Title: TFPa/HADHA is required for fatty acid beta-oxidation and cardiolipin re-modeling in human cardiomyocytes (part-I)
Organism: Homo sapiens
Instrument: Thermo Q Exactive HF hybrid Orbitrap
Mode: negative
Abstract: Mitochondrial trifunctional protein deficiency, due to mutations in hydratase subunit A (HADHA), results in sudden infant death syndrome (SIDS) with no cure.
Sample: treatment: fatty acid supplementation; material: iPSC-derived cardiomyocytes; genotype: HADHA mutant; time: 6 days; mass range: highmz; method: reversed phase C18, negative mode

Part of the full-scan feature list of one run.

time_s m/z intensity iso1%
327 1977.4515 1.6e4 -
327 1686.1870 7.6e4 110
327 1664.1857 4.1e4 96
328 1505.0742 2.8e4 86
328 1964.4451 1.9e4 156
328 1679.9714 1.7e4 -
328 1678.1996 1.3e5 109
328 1312.0555 1.3e5 93
328 1516.0733 1.2e5 98
328 1558.1212 1.1e5 104
328 1260.0245 4.6e4 92
328 1704.2167 3.5e4 121
328 1651.1718 2.2e4 -
328 1498.0668 2.1e4 -
328 1236.0250 1.1e5 81
328 1667.2044 7.2e4 -
328 1300.0562 5.3e4 101
328 1736.2021 3.3e4 119
328 1377.9547 2.5e4 97
328 1976.9436 1.7e4 145
329 1978.4604 2.7e4 -
329 1369.8563 2.5e4 67
329 1722.1865 2.5e4 126
329 1682.2214 1.1e5 39
329 1666.2004 6.7e4 -
329 1668.2127 4.5e4 43
329 1382.1174 4.4e4 86
329 1991.9701 3.3e4 51
329 1991.4675 3.1e4 97
329 1978.9631 3.0e4 99
330 1979.4660 3.1e4 65
330 1494.0780 2.5e4 -
330 1652.1791 2.1e4 -
330 1712.2041 1.1e5 91
330 1574.1337 1.1e5 112
330 1698.1879 8.9e4 109
330 1688.1998 4.1e4 -
330 1626.1676 1.3e5 83
330 1608.1709 8.6e4 59
330 1599.1441 3.2e4 -
330 1715.2050 2.7e4 -
330 1276.8345 2.1e4 -
330 1499.1517 1.8e4 -
330 1707.2264 1.7e4 -
331 1473.1119 1.7e4 -
331 1684.1799 1.8e4 127
331 1466.0483 6.4e4 118
331 1672.1727 4.6e4 111
331 1450.0633 3.8e4 98
331 1572.2049 2.5e4 84
331 1689.1958 2.3e4 52
331 1583.1451 2.3e4 -
331 1611.1730 2.3e4 -
331 1662.1934 1.7e4 83
331 1449.1367 3.1e4 -
332 1456.0484 1.3e5 73
332 1612.1910 9.0e4 104
332 1249.8139 8.0e4 76
332 1464.1218 7.3e4 77
332 1452.1296 7.0e4 111
332 1570.1019 6.3e4 90
332 1638.2088 5.4e4 90
332 1598.1537 4.4e4 108
332 1624.1601 4.2e4 96
332 1329.9274 3.3e4 86
332 1275.8297 2.7e4 -
332 1363.0589 2.3e4 106
332 1472.1017 2.3e4 -
332 1490.0611 2.0e4 -
332 1567.1094 1.8e4 153
332 1498.1214 4.1e4 -
332 1589.1776 1.9e4 -
333 1463.0769 4.6e4 -
333 1539.1487 3.5e4 -
333 1499.1290 2.2e4 -
333 1696.7757 2.1e4 122
333 1569.1226 1.9e4 -
333 1419.0426 1.7e4 -
333 1531.1389 6.0e4 -
333 1515.1203 2.5e4 -
333 1556.1522 6.9e4 -
333 1563.1501 5.5e4 -
334 1462.0749 1.1e5 -
334 1609.1301 6.9e4 -
334 1620.1082 3.0e4 94
334 1634.1292 9.6e4 113
334 1471.1411 2.6e4 -
334 1551.1308 1.7e4 -
334 1483.0656 1.9e4 -
334 1328.8147 1.8e4 44
334 1746.7938 2.1e4 133
335 1531.1013 8.2e4 -
335 1472.1426 1.8e4 -
335 1307.8194 1.3e5 81
335 1211.7507 8.1e4 79
335 1608.1232 6.8e4 -
335 1480.0737 6.6e4 100
335 1280.0588 5.5e4 89
335 1534.3173 4.5e4 85
335 1327.8076 3.1e4 -
